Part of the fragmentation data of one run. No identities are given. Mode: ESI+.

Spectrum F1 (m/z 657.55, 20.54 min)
[639.56,100]
[621.62,14]
[603.49,5]
[513.50,4]
[469.55,5]
[443.48,5]
[429.44,10]
[425.55,4]
[405.38,5]
[331.25,6]
[291.24,5]
[263.22,4]

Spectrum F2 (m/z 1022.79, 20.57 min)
[973.72,9]
[955.78,90]
[937.84,72]
[741.57,54]
[671.65,7]
[657.54,100]
[653.63,5]
[639.53,77]
[621.62,45]
[603.50,5]
[595.57,7]
[531.40,6]
[515.31,7]
[497.47,5]
[449.38,39]
[443.38,11]
[431.40,7]
[429.39,5]
[425.36,5]

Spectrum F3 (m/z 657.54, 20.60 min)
[639.55,100]
[621.73,9]
[595.65,11]
[487.45,5]
[451.59,6]
[449.49,7]
[443.55,19]
[429.51,13]
[425.16,8]
[365.26,5]
[333.45,9]
[303.23,6]
[237.28,4]

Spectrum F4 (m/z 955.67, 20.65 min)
[937.81,99]
[741.62,100]
[657.60,16]
[653.53,7]
[639.60,23]
[621.61,27]
[595.51,5]
[549.41,6]
[515.40,9]
[497.46,19]
[471.78,5]
[449.44,11]
[425.42,9]
[399.66,6]
[331.36,6]
[319.43,5]

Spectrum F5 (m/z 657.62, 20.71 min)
[639.60,100]
[621.62,20]
[613.57,16]
[577.60,4]
[467.70,4]
[449.28,10]
[443.30,12]
[425.46,6]

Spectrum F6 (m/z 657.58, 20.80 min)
[639.61,100]
[621.67,13]
[613.63,6]
[533.46,12]
[513.77,7]
[487.54,6]
[455.47,5]
[449.58,13]
[447.60,9]
[443.70,10]
[429.28,18]
[425.66,5]
[331.25,8]
[319.31,10]
[317.24,4]
[227.07,4]
[193.36,4]

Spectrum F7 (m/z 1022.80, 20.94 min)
[973.80,13]
[955.75,96]
[937.72,68]
[741.68,51]
[657.50,97]
[639.62,100]
[621.51,46]
[603.55,5]
[595.62,8]
[531.31,5]
[515.32,6]
[513.48,5]
[449.31,43]
[443.44,9]
[431.42,5]
[429.44,9]
[425.38,4]

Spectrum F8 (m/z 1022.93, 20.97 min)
[973.77,11]
[955.71,78]
[937.86,65]
[937.23,8]
[919.60,5]
[741.59,57]
[671.48,7]
[657.62,100]
[653.57,6]
[639.51,92]
[621.56,41]
[603.63,5]
[595.69,8]
[515.33,7]
[513.32,4]
[449.37,49]
[443.41,7]
[431.46,9]
[429.47,10]
[331.33,4]

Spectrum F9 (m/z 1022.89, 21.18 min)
[973.72,10]
[955.68,91]
[937.82,74]
[759.80,7]
[741.75,42]
[741.03,7]
[671.61,7]
[657.61,93]
[653.30,4]
[639.52,100]
[621.60,37]
[603.44,5]
[595.55,7]
[577.66,4]
[533.43,6]
[531.57,4]
[515.37,6]
[449.44,39]
[443.46,5]
[431.40,8]
[429.52,5]
[425.40,7]
[413.30,4]
[387.41,6]

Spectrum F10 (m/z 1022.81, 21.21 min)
[973.75,12]
[955.79,100]
[937.67,66]
[919.67,7]
[759.69,5]
[741.72,54]
[671.70,8]
[657.65,100]
[639.62,94]
[621.65,55]
[603.70,6]
[531.39,5]
[515.36,9]
[513.52,6]
[497.46,9]
[451.41,6]
[449.41,56]
[443.28,9]
[431.47,6]
[429.36,6]
[413.46,4]
[389.45,8]

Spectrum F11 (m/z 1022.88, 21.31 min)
[973.95,8]
[955.76,100]
[937.74,57]
[919.71,5]
[741.70,59]
[657.59,89]
[653.61,4]
[639.53,75]
[621.51,45]
[603.38,12]
[515.38,5]
[497.32,5]
[449.43,45]
[443.32,7]
[389.30,6]

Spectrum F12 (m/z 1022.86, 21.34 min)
[973.88,9]
[955.73,85]
[937.70,70]
[919.80,5]
[759.75,5]
[741.58,51]
[689.57,4]
[671.21,4]
[657.54,97]
[639.57,100]
[629.31,5]
[621.64,47]
[603.63,10]
[595.54,12]
[577.68,4]
[531.46,13]
[515.50,6]
[469.59,8]
[449.36,52]
[443.44,8]
[431.23,4]
[429.27,8]
[425.53,4]
[413.30,5]
[405.51,4]
[331.39,5]

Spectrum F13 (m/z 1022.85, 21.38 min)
[973.75,13]
[955.79,87]
[937.67,64]
[919.67,7]
[741.66,49]
[671.61,5]
[657.53,100]
[639.57,90]
[629.26,7]
[621.56,56]
[603.41,8]
[595.76,6]
[531.38,5]
[515.48,6]
[513.53,6]
[497.40,4]
[451.50,4]
[449.38,40]
[443.39,6]
[431.39,5]
[429.50,6]
[425.57,6]
[411.42,4]
[331.27,8]

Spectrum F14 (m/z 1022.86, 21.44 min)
[955.86,79]
[955.21,13]
[937.68,57]
[741.60,38]
[671.50,5]
[657.60,100]
[639.60,97]
[629.48,4]
[621.58,54]
[603.70,4]
[577.53,7]
[515.49,8]
[513.64,4]
[449.41,37]
[443.32,12]
[431.59,8]
[425.34,4]
[413.38,6]
[405.36,6]
[331.14,5]

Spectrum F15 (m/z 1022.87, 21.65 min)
[973.71,7]
[955.69,94]
[937.81,79]
[741.70,64]
[671.69,7]
[657.50,100]
[639.67,69]
[629.48,6]
[621.55,47]
[603.58,5]
[595.40,7]
[533.33,6]
[531.47,5]
[515.40,6]
[513.34,6]
[449.32,53]
[443.27,7]
[431.44,5]
[425.42,7]
[389.44,4]
[331.19,4]

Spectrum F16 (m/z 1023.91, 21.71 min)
[980.07,5]
[974.89,15]
[956.86,57]
[956.15,9]
[938.87,100]
[937.19,5]
[920.79,7]
[858.89,6]
[767.63,12]
[742.63,48]
[741.63,5]
[672.64,7]
[658.52,89]
[657.67,38]
[654.77,4]
[640.63,69]
[639.62,33]
[622.60,30]
[621.59,17]
[617.59,4]
[604.55,12]
[532.61,7]
[531.28,4]
[513.50,8]
[498.45,6]
[485.88,7]
[451.52,9]
[450.38,17]
[449.46,22]
[443.39,12]
[430.56,8]
[426.56,4]
[383.30,4]
[353.43,5]
[326.69,6]

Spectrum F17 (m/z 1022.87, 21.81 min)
[973.83,6]
[969.42,5]
[955.71,96]
[937.81,58]
[919.91,7]
[741.82,34]
[671.54,12]
[657.63,98]
[653.57,4]
[639.56,100]
[629.49,4]
[621.61,48]
[603.54,5]
[595.67,10]
[577.55,6]
[535.64,4]
[531.48,10]
[515.50,4]
[513.45,10]
[463.45,4]
[449.42,42]
[443.40,9]
[439.53,4]
[431.39,6]
[429.43,8]
[425.36,6]
[387.54,7]

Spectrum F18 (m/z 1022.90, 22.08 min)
[973.99,5]
[973.29,5]
[955.75,71]
[937.68,81]
[919.66,5]
[741.73,43]
[671.63,6]
[657.49,100]
[639.66,68]
[621.45,25]
[515.55,7]
[497.40,6]
[449.34,55]
[443.39,4]
[429.50,6]
[425.41,6]
[413.50,4]
[403.25,7]
[395.60,4]
[373.20,5]
[331.30,6]

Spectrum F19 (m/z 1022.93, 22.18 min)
[955.83,59]
[937.75,42]
[759.73,4]
[741.53,21]
[671.46,4]
[657.56,100]
[639.59,54]
[629.31,4]
[621.46,23]
[603.65,5]
[585.41,10]
[579.79,5]
[533.42,8]
[515.50,11]
[513.49,6]
[497.50,4]
[451.50,5]
[449.34,40]
[429.58,6]
[355.35,4]

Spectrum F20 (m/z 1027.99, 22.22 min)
[1010.94,48]
[1009.90,100]
[984.96,8]
[983.91,18]
[978.04,5]
[729.56,4]

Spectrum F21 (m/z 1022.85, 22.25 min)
[973.74,10]
[955.83,100]
[937.84,78]
[919.86,7]
[831.36,5]
[741.76,50]
[657.62,67]
[639.61,88]
[621.59,23]
[603.52,12]
[595.60,8]
[565.75,6]
[529.70,6]
[515.31,7]
[497.47,5]
[449.49,30]
[443.28,8]
[402.96,5]
[389.44,4]
[387.13,7]
[371.29,5]
[357.51,6]
[331.36,8]

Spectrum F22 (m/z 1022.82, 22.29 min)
[973.70,10]
[955.67,82]
[937.76,71]
[741.61,53]
[671.64,5]
[657.56,100]
[639.54,79]
[635.57,5]
[621.67,44]
[603.55,8]
[595.57,8]
[549.70,4]
[531.46,7]
[515.43,6]
[485.31,6]
[469.44,7]
[449.42,42]
[443.39,8]
[431.34,8]
[429.43,10]
[411.38,5]
[389.34,4]
[387.33,4]

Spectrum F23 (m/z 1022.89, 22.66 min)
[973.36,6]
[955.78,67]
[937.82,62]
[741.62,56]
[727.60,6]
[689.45,5]
[657.55,100]
[639.52,66]
[621.52,49]
[515.40,15]
[513.43,6]
[497.46,5]
[449.39,31]
[443.48,11]
[431.47,6]
[425.34,8]
[387.38,4]

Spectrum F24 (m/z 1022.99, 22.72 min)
[973.79,15]
[969.75,9]
[955.73,100]
[937.82,51]
[919.33,7]
[759.99,6]
[742.12,8]
[741.52,31]
[657.61,85]
[653.48,5]
[639.51,80]
[629.37,6]
[621.54,22]
[603.58,12]
[595.81,7]
[533.48,6]
[515.46,13]
[497.48,9]
[485.50,7]
[463.24,5]
[449.40,36]
[443.46,16]
[429.47,5]
[425.37,10]

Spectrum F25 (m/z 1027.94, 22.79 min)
[1010.85,46]
[1009.90,100]
[985.09,8]
[983.92,16]
[977.90,7]
[729.62,7]

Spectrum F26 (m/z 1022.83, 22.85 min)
[973.64,13]
[955.80,89]
[955.15,7]
[937.72,96]
[741.65,42]
[671.77,6]
[657.59,74]
[639.62,100]
[629.50,10]
[621.57,45]
[603.54,12]
[595.59,6]
[531.28,8]
[515.36,7]
[497.35,7]
[495.37,5]
[481.41,6]
[449.36,71]
[431.53,5]
[389.16,5]
[387.35,5]
[373.30,5]
[331.29,5]
[321.04,5]

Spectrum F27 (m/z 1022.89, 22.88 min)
[973.71,9]
[955.70,72]
[937.81,73]
[741.68,73]
[671.62,7]
[657.59,100]
[653.56,4]
[639.63,78]
[621.61,36]
[603.51,8]
[595.65,7]
[577.46,5]
[531.33,6]
[513.37,6]
[457.50,6]
[449.35,53]
[443.53,10]
[431.45,5]
[429.54,7]
[405.24,5]
[389.35,4]
[387.40,4]
[369.24,4]
[331.48,4]

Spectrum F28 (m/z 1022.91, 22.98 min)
[973.53,12]
[955.80,69]
[955.12,5]
[937.82,70]
[759.63,5]
[741.56,65]
[671.60,7]
[657.48,100]
[639.54,73]
[629.83,5]
[621.58,28]
[603.62,8]
[595.72,7]
[577.60,9]
[575.61,4]
[513.33,5]
[449.44,21]
[443.37,11]
[431.44,7]
[425.55,7]
[413.32,4]
[389.48,6]
[371.42,6]
[369.38,6]
[331.35,5]

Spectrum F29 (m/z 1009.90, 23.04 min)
[978.80,4]
[977.90,18]
[966.98,27]
[965.89,70]
[959.90,11]
[763.70,7]
[729.68,17]
[712.71,24]
[711.67,100]
[685.76,4]
[679.56,8]
[668.64,7]
[667.69,17]
[630.68,7]
[629.45,48]
[603.64,10]
[586.56,5]
[585.55,13]

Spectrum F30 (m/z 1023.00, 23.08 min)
[973.82,9]
[955.83,81]
[937.78,86]
[741.70,63]
[716.80,4]
[689.63,7]
[671.40,5]
[657.57,100]
[653.42,6]
[639.47,81]
[621.64,30]
[613.72,7]
[603.63,9]
[531.48,5]
[503.56,4]
[449.48,58]
[443.46,8]
[431.43,16]
[425.55,6]
[413.21,6]
[395.41,4]
[381.25,4]
[371.29,4]
[331.43,6]
[319.35,4]

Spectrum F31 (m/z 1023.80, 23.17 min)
[974.67,14]
[956.70,100]
[938.71,82]
[920.85,8]
[796.06,14]
[742.66,35]
[741.81,8]
[672.79,6]
[658.51,46]
[657.53,38]
[640.62,63]
[639.63,39]
[622.61,40]
[621.70,19]
[604.50,8]
[603.62,7]
[578.45,7]
[515.79,18]
[450.43,29]
[449.36,32]
[443.65,7]
[431.44,13]
[425.69,5]
[406.39,5]
[389.35,11]
[331.33,5]

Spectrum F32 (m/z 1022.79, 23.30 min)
[973.87,6]
[955.69,85]
[937.90,70]
[937.29,9]
[919.76,4]
[741.59,41]
[671.57,10]
[657.62,100]
[653.56,8]
[639.64,88]
[629.47,5]
[621.54,46]
[613.62,7]
[595.66,7]
[531.33,4]
[515.40,10]
[497.59,9]
[449.44,52]
[431.27,5]
[429.35,6]
[425.56,4]
[413.56,4]
[389.46,6]
[331.28,7]

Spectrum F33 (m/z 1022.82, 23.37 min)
[974.17,7]
[973.54,4]
[955.73,100]
[937.79,73]
[759.72,5]
[741.69,36]
[671.65,4]
[657.61,84]
[653.84,4]
[639.68,94]
[629.62,5]
[621.62,36]
[603.58,10]
[531.57,11]
[515.51,9]
[469.63,5]
[451.60,8]
[449.45,42]
[443.47,6]
[431.43,8]
[429.61,9]
[425.46,5]
[413.43,6]
[369.19,5]
[331.25,9]

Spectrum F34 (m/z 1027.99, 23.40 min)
[1010.98,35]
[1009.95,100]
[985.03,5]
[983.97,17]
[977.93,7]
[729.67,4]

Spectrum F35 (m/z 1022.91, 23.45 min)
[973.79,11]
[955.68,100]
[937.72,67]
[919.74,9]
[759.52,6]
[741.72,47]
[689.22,5]
[671.66,10]
[657.60,82]
[639.62,83]
[621.51,34]
[603.57,9]
[595.48,6]
[515.24,7]
[513.42,15]
[471.49,5]
[451.73,7]
[449.29,51]
[443.36,9]
[431.22,6]
[429.58,14]
[425.32,4]
[413.29,5]
[389.33,7]
[357.56,6]

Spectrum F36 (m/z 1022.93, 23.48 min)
[973.84,11]
[955.83,76]
[955.22,5]
[937.73,68]
[919.63,9]
[759.50,5]
[741.68,41]
[657.64,89]
[639.61,100]
[621.63,43]
[595.64,8]
[515.49,15]
[513.42,6]
[497.40,6]
[451.47,5]
[449.41,43]
[443.49,7]
[429.49,8]
[369.40,7]

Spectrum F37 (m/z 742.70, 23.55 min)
[675.55,67]
[657.58,100]
[639.56,29]
[621.71,5]
[461.34,22]
[449.47,35]
[447.23,5]

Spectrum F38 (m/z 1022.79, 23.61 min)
[973.82,9]
[956.28,4]
[955.65,100]
[937.70,66]
[759.80,4]
[741.53,31]
[671.56,6]
[657.67,90]
[639.47,90]
[629.37,4]
[621.64,43]
[603.60,10]
[595.69,12]
[513.56,4]
[497.34,6]
[495.61,5]
[449.30,34]
[443.36,5]
[431.33,5]
[429.44,9]
[331.19,4]

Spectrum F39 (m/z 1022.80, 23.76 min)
[973.63,8]
[955.72,86]
[937.81,69]
[937.15,8]
[919.87,5]
[741.59,56]
[671.69,6]
[657.50,100]
[653.47,5]
[639.59,85]
[621.59,49]
[613.63,5]
[603.55,10]
[595.57,8]
[577.63,6]
[531.31,5]
[515.36,7]
[497.53,6]
[449.33,48]
[443.39,5]
[431.41,11]
[429.49,7]
[331.37,5]

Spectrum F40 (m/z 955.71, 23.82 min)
[937.77,100]
[919.78,6]
[741.67,52]
[657.69,10]
[639.58,24]
[621.70,12]
[525.41,5]
[497.38,5]
[425.40,5]
[413.39,6]
[301.20,6]
[291.29,6]

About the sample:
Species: Celastrus orbiculatus
Acquired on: Thermo LTQ
Title: 20200424 Celastrace orbiculatus CBNU
